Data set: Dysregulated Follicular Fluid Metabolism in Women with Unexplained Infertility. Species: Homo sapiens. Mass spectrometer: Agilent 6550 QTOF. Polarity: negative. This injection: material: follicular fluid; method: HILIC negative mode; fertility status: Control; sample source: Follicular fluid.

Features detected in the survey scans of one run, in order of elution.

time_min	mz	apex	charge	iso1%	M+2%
14.73	193.0469	1.1e3	-	-	-
14.73	369.0943	6.4e2	-	-	-
14.73	255.0108	5.5e2	-	-	-
14.73	231.9233	5.2e2	-	-	-
14.73	397.1650	4.0e2	-	-	-
14.73	263.0484	3.2e2	-	-	-
14.73	501.0598	2.9e2	-	-	-
14.75	317.0227	8.1e2	-	-	-
14.75	275.0421	7.0e2	-	-	-
14.75	132.9923	6.9e2	-	-	-
14.75	361.0917	6.6e2	-	-	-
14.75	402.1230	6.4e2	-	-	-
14.75	442.0626	6.0e2	-	-	-
14.75	270.9348	5.5e2	-	-	-
14.75	349.0814	3.7e2	-	-	-
14.75	432.1350	3.7e2	-	-	-
14.75	292.0934	3.4e2	-	-	-
14.75	367.1135	3.0e2	-	-	-
14.76	290.0577	9.4e2	-	-	-
14.76	137.0272	6.7e2	-	-	-
14.76	316.0542	6.7e2	-	-	-
14.76	260.8097	5.1e2	-	-	-
14.76	291.0289	4.4e2	-	-	-
14.76	170.0153	3.3e2	-	-	-
14.76	370.1138	3.0e2	-	-	-
14.78	254.0355	5.8e2	-	-	-
14.78	450.0594	5.5e2	-	-	-
14.78	203.8263	4.4e2	-	-	-
14.78	126.0178	3.5e2	-	-	-
14.84	371.0927	6.4e2	-	-	-
14.84	419.0738	6.2e2	-	-	-
14.84	174.0483	5.5e2	-	-	-
14.84	328.0097	3.7e2	-	-	-
14.84	428.1175	3.5e2	-	-	-
14.88	297.0801	4.9e2	-	-	-
14.88	310.0898	4.7e2	-	-	-
14.89	442.0627	6.3e2	-	-	-
14.89	299.0197	6.1e2	-	-	-
14.89	415.0958	5.2e2	-	-	-
14.89	177.9041	4.9e2	-	-	-
14.89	474.2062	3.3e2	-	-	-
14.89	178.0145	3.3e2	-	-	-
14.91	332.0688	3.9e2	-	-	-
14.91	709.0741	3.5e2	-	-	-
14.91	150.8843	3.5e2	-	-	-
14.91	259.0671	3.2e2	-	-	-
14.91	360.0937	3.2e2	-	-	-
14.91	473.5639	3.0e2	-	-	-
14.93	128.0070	8.0e2	-	-	-
14.93	316.0527	6.6e2	-	-	-
14.94	254.0392	8.0e2	-	-	-
14.94	342.0192	6.5e2	-	-	-
14.94	429.0635	5.7e2	-	-	-
14.94	289.0634	5.7e2	-	-	-
14.94	114.9991	5.0e2	-	-	-
14.94	255.0079	3.9e2	-	-	-
14.96	298.0259	5.8e2	-	-	-
14.96	130.9615	4.2e2	-	-	-
14.98	391.0931	6.8e2	-	-	-
14.98	445.0601	6.3e2	-	-	-
14.98	321.0646	5.3e2	-	-	-
14.98	273.0272	5.3e2	-	-	-
14.98	335.1180	5.3e2	-	-	-
14.98	431.1151	5.2e2	-	-	-
14.98	259.0176	3.4e2	-	-	-
14.98	158.9741	3.3e2	-	-	-
15.04	159.0075	6.7e2	-	-	-
15.04	187.0672	6.0e2	-	-	-
15.04	260.8074	4.4e2	-	-	-
15.04	122.0200	3.9e2	-	-	-
15.04	488.1611	3.5e2	-	-	-
15.04	504.1989	3.3e2	-	-	-
15.04	275.0998	3.0e2	-	-	-
15.07	133.0096	1.3e3	-	-	-
15.07	415.1005	8.6e2	-	-	-
15.07	361.0931	8.2e2	-	-	-
15.07	311.1623	4.6e2	-	-	-
15.07	617.0530	3.2e2	-	-	-
15.09	326.0199	1.6e3	-	-	-
15.09	191.0147	7.4e2	-	-	-
15.09	351.0870	7.2e2	-	-	-
15.09	153.0157	5.4e2	-	-	-
15.09	273.0312	5.0e2	-	-	-
15.09	502.0622	3.9e2	-	-	-
15.09	515.0565	3.3e2	-	-	-
15.11	316.0563	7.6e2	-	-	-
15.11	259.9148	3.9e2	-	-	-
15.12	215.0202	6.6e2	-	-	-
15.12	291.0294	6.2e2	-	-	-
15.12	177.8999	5.7e2	-	-	-
15.14	270.9331	5.0e2	-	-	-
15.14	354.1396	5.0e2	-	-	-
15.14	234.0002	3.8e2	-	-	-
15.16	309.0379	5.5e2	-	-	-
15.16	208.9069	5.2e2	-	-	-
15.16	167.0165	4.7e2	-	-	-
15.16	229.1130	4.7e2	-	-	-
15.16	460.1601	4.1e2	-	-	-
15.16	257.9185	4.0e2	-	-	-
15.16	110.0217	3.8e2	-	-	-
